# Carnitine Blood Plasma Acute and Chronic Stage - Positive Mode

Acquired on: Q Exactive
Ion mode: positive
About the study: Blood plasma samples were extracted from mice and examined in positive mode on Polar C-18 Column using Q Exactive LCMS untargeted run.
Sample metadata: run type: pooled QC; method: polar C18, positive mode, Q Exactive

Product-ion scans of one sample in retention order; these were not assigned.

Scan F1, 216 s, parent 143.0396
{55.0550, 43}, {60.9872, 51}, {78.9975, 143}, {97.0080, 329}, {97.0652, 64}, {102.0133, 141}, {118.9674, 35}, {120.0237, 999}, {138.0343, 171}

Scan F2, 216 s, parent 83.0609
{55.0550, 237}, {77.0950, 56}, {83.0608, 999}

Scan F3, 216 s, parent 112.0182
{56.0502, 26}, {70.0658, 25}, {77.0134, 34}, {79.9970, 34}, {84.0812, 47}, {88.0046, 53}, {89.0024, 999}, {97.0099, 33}, {98.0076, 543}, {107.0126, 29}, {112.0184, 22}

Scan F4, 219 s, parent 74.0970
{56.0502, 81}, {57.0342, 32}, {57.0706, 169}, {74.0970, 999}

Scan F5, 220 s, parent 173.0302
{72.9377, 33}, {80.9932, 53}, {90.9036, 64}, {97.0080, 41}, {99.0036, 291}, {104.0090, 56}, {107.9507, 36}, {122.0194, 947}, {130.9666, 40}, {131.9297, 45}, {131.9678, 45}, {132.0036, 385}, {145.0353, 60}, {148.9770, 45}, {149.9406, 81}, {149.9798, 57}, {150.0141, 999}, {173.0302, 93}

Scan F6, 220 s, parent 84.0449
{56.0502, 197}, {84.0449, 999}

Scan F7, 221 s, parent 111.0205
{56.9654, 25}, {78.9990, 34}, {88.0047, 999}, {97.0099, 541}, {106.0151, 30}

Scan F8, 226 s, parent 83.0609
{55.0550, 130}, {55.9852, 56}, {65.9158, 57}, {70.0185, 52}, {70.9399, 55}, {83.0608, 999}

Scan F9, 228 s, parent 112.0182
{70.9584, 25}, {79.9971, 32}, {84.0812, 36}, {88.0047, 56}, {89.0024, 999}, {97.0099, 24}, {98.0076, 586}, {101.0114, 23}, {107.0128, 45}

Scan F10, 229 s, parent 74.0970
{56.0502, 72}, {57.0342, 28}, {57.0706, 160}, {69.8965, 10}, {74.0970, 999}

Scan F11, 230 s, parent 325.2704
{55.0549, 18}, {260.9324, 29}, {261.9019, 25}, {301.8969, 105}, {325.2711, 999}

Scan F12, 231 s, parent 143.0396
{55.0549, 36}, {60.9872, 53}, {78.9975, 124}, {79.0547, 28}, {83.0495, 35}, {97.0080, 329}, {97.0655, 61}, {102.0132, 127}, {118.9674, 89}, {120.0237, 999}, {125.0236, 33}, {138.0341, 160}

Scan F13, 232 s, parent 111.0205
{56.9654, 23}, {78.9993, 40}, {88.0047, 999}, {97.0099, 571}, {106.0152, 35}

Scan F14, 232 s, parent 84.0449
{56.0502, 190}, {84.0448, 999}

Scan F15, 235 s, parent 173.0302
{72.9376, 38}, {80.9932, 41}, {89.9403, 41}, {90.9037, 48}, {97.0079, 39}, {99.0036, 315}, {104.0090, 55}, {107.9506, 41}, {122.0193, 999}, {130.9664, 46}, {131.9688, 50}, {132.0036, 389}, {145.0352, 51}, {148.9770, 55}, {149.9405, 49}, {149.9797, 58}, {150.0141, 924}, {173.0303, 104}

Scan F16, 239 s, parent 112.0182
{79.9971, 32}, {88.0047, 75}, {89.0024, 999}, {97.0099, 28}, {98.0076, 584}, {107.0127, 31}

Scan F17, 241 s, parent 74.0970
{56.0502, 75}, {57.0342, 29}, {57.0706, 161}, {74.0970, 999}

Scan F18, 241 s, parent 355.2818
{73.0286, 13}, {200.8547, 11}, {218.8684, 117}, {290.8888, 19}, {308.8997, 126}, {310.0355, 11}, {331.9156, 26}, {355.2814, 999}

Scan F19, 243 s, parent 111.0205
{78.9993, 51}, {88.0047, 999}, {97.0099, 559}, {106.0151, 31}

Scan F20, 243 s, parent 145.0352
{60.9872, 36}, {62.9297, 36}, {78.9975, 61}, {97.0080, 102}, {104.0089, 35}, {121.9663, 105}, {122.0193, 999}, {140.0298, 33}, {145.0351, 87}

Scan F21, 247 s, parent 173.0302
{72.9378, 37}, {80.9931, 37}, {89.9403, 50}, {90.9037, 42}, {90.9481, 44}, {99.0036, 301}, {104.0089, 62}, {107.9508, 51}, {122.0194, 999}, {130.9665, 61}, {131.9682, 67}, {132.0036, 432}, {145.0352, 71}, {148.9772, 63}, {149.9406, 46}, {149.9793, 89}, {150.0141, 968}, {173.0302, 126}

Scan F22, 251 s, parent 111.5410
{77.0133, 29}, {78.9995, 40}, {79.9972, 37}, {88.0047, 852}, {89.0024, 999}, {97.0099, 528}, {98.0076, 565}, {100.0141, 42}

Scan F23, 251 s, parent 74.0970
{56.0502, 73}, {57.0342, 29}, {57.0706, 158}, {74.0970, 999}

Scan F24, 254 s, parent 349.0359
{173.0563, 24}, {326.0426, 108}, {349.0360, 999}

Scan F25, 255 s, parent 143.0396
{55.0549, 38}, {60.9586, 32}, {60.9872, 55}, {78.9975, 134}, {97.0080, 355}, {97.0652, 48}, {100.9570, 38}, {102.0133, 140}, {118.9675, 234}, {119.9684, 56}, {120.0237, 999}, {125.0233, 42}, {138.0342, 181}

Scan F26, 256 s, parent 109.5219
{65.9930, 21}, {67.0549, 44}, {71.9407, 32}, {72.9377, 36}, {74.9981, 61}, {77.9992, 113}, {86.0068, 39}, {87.0045, 999}, {90.9481, 22}, {96.0097, 107}, {98.0139, 71}

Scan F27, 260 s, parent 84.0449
{56.0502, 192}, {84.0449, 999}

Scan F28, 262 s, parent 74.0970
{56.0502, 68}, {57.0342, 25}, {57.0706, 150}, {74.0970, 999}

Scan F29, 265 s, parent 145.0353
{60.9871, 42}, {62.9298, 77}, {78.9976, 71}, {97.0080, 101}, {103.9559, 30}, {104.0088, 44}, {121.9663, 191}, {122.0193, 999}, {140.0299, 34}, {145.0352, 103}

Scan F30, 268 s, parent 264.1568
{55.9353, 11}, {57.0704, 11}, {72.0449, 17}, {86.0821, 10}, {137.9446, 12}, {177.1274, 10}, {183.8644, 12}, {226.2173, 21}, {264.1569, 999}

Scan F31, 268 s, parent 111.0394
{78.9991, 31}, {88.0047, 999}, {97.0099, 565}, {106.0152, 33}

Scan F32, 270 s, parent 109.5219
{67.0548, 30}, {71.9408, 34}, {72.9375, 36}, {74.9981, 65}, {77.9992, 129}, {86.0070, 45}, {87.0045, 999}, {90.9480, 21}, {96.0096, 123}, {98.0140, 103}

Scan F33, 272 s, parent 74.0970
{56.0502, 66}, {57.0342, 30}, {57.0706, 156}, {74.0970, 999}

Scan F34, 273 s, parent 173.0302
{72.9377, 53}, {80.9931, 46}, {89.9403, 56}, {90.9480, 50}, {97.0079, 39}, {99.0036, 333}, {104.0089, 53}, {107.9507, 77}, {122.0193, 999}, {125.9611, 47}, {130.9665, 76}, {131.9680, 89}, {132.0036, 415}, {145.0352, 95}, {148.9769, 87}, {149.9793, 105}, {150.0141, 985}, {173.0300, 149}

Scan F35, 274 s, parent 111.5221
{88.0047, 999}, {89.0024, 529}, {97.0099, 537}, {98.0075, 281}

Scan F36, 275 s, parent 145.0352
{60.9870, 31}, {62.9297, 52}, {78.9976, 59}, {97.0079, 111}, {103.9558, 26}, {104.0088, 39}, {121.9662, 143}, {122.0193, 999}, {140.0301, 24}, {145.0352, 132}

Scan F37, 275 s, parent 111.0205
{78.9992, 40}, {88.0046, 999}, {97.0098, 568}, {106.0151, 34}

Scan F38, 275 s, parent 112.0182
{70.0656, 23}, {79.9968, 38}, {84.0810, 34}, {88.0049, 38}, {89.0023, 999}, {97.0097, 36}, {98.0075, 504}, {107.0126, 34}, {112.0181, 49}

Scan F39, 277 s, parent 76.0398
{54.1923, 14}, {58.0294, 305}, {58.0658, 224}, {76.0398, 999}

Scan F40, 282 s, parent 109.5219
{67.0549, 39}, {71.9408, 28}, {72.9377, 34}, {74.9982, 66}, {77.9993, 128}, {81.0704, 28}, {82.0655, 26}, {86.0067, 34}, {87.0044, 999}, {90.9481, 30}, {96.0097, 118}, {98.0139, 103}

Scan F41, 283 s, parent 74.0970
{56.0502, 161}, {57.0342, 77}, {57.0706, 222}, {70.5007, 25}, {74.0970, 999}

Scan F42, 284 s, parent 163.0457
{80.9455, 322}, {98.9558, 79}, {105.0337, 163}, {107.0858, 37}, {116.9664, 453}, {117.0704, 60}, {121.9569, 63}, {122.0193, 68}, {138.0341, 69}, {139.9822, 999}, {140.0298, 964}, {145.0642, 76}, {163.0461, 529}

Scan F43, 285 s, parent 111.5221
{57.9355, 28}, {78.9992, 39}, {88.0047, 999}, {89.0023, 564}, {97.0099, 536}, {98.0076, 302}, {100.0139, 31}, {106.0150, 22}

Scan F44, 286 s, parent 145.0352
{60.9872, 29}, {62.9297, 58}, {78.9975, 51}, {97.0080, 112}, {103.9559, 21}, {104.0090, 40}, {121.9663, 178}, {122.0194, 999}, {140.0296, 26}, {145.0351, 126}

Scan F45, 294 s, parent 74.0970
{56.0502, 112}, {57.0342, 57}, {57.0706, 173}, {74.0970, 999}

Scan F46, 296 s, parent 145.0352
{60.9872, 32}, {62.9297, 80}, {78.9975, 53}, {97.0080, 110}, {103.9556, 24}, {104.0089, 38}, {121.9663, 184}, {122.0194, 999}, {140.0298, 30}, {145.0352, 157}

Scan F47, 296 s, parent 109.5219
{67.0549, 37}, {71.9408, 34}, {72.9376, 39}, {74.9982, 52}, {77.9992, 133}, {86.0069, 35}, {87.0044, 999}, {96.0096, 110}, {98.0139, 113}

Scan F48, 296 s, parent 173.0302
{72.9377, 38}, {80.9932, 43}, {89.9402, 52}, {90.9481, 31}, {97.0081, 36}, {99.0036, 304}, {104.0088, 60}, {107.9508, 49}, {122.0193, 999}, {130.9664, 73}, {131.9686, 62}, {132.0036, 434}, {145.0351, 116}, {148.9769, 75}, {149.9408, 34}, {149.9789, 85}, {150.0141, 965}, {173.0300, 172}

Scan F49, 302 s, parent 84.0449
{56.0502, 178}, {84.0449, 999}

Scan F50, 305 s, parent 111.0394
{78.9994, 41}, {88.0047, 999}, {97.0099, 535}, {106.0151, 21}

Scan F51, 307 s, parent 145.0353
{60.9872, 36}, {62.9297, 89}, {78.9975, 69}, {97.0080, 103}, {103.9559, 31}, {104.0089, 37}, {121.9663, 235}, {122.0193, 999}, {140.0299, 37}, {145.0352, 143}

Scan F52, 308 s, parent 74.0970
{56.0502, 79}, {57.0342, 33}, {57.0706, 167}, {74.0970, 999}

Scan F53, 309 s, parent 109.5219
{67.0548, 38}, {71.9406, 33}, {72.9377, 33}, {74.9982, 55}, {77.9992, 113}, {86.0069, 37}, {87.0044, 999}, {90.9480, 25}, {96.0097, 138}, {98.0139, 112}

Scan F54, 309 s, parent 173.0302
{72.9377, 46}, {80.9931, 42}, {89.9402, 43}, {90.9482, 32}, {97.0080, 38}, {99.0036, 282}, {104.0088, 58}, {107.9507, 61}, {122.0193, 998}, {125.9610, 34}, {130.9665, 72}, {131.9679, 72}, {132.0036, 404}, {145.0352, 107}, {148.9769, 65}, {149.9796, 78}, {150.0141, 999}, {173.0300, 179}

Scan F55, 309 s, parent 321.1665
{57.0706, 65}, {100.0758, 38}, {156.1381, 49}, {321.1665, 999}

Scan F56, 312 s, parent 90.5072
{56.9655, 72}, {65.0392, 82}, {72.0449, 275}, {72.0813, 999}

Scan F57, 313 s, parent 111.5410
{57.9355, 28}, {78.9996, 30}, {79.9970, 43}, {88.0046, 852}, {89.0023, 999}, {97.0098, 472}, {98.0076, 555}, {100.0139, 40}

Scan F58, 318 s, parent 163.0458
{69.9867, 34}, {80.9308, 35}, {80.9455, 163}, {84.9601, 43}, {98.9558, 42}, {105.0338, 75}, {107.0857, 26}, {116.9663, 282}, {121.9570, 91}, {122.0190, 79}, {138.0340, 80}, {139.9821, 508}, {140.0298, 999}, {163.0459, 617}

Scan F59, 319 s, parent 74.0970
{56.0502, 67}, {57.0342, 30}, {57.0706, 159}, {74.0970, 999}

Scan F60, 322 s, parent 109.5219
{67.0549, 34}, {71.9407, 34}, {72.9375, 34}, {74.9981, 54}, {77.9992, 113}, {86.0068, 31}, {87.0045, 999}, {89.0087, 26}, {90.9481, 26}, {96.0096, 103}, {98.0140, 108}
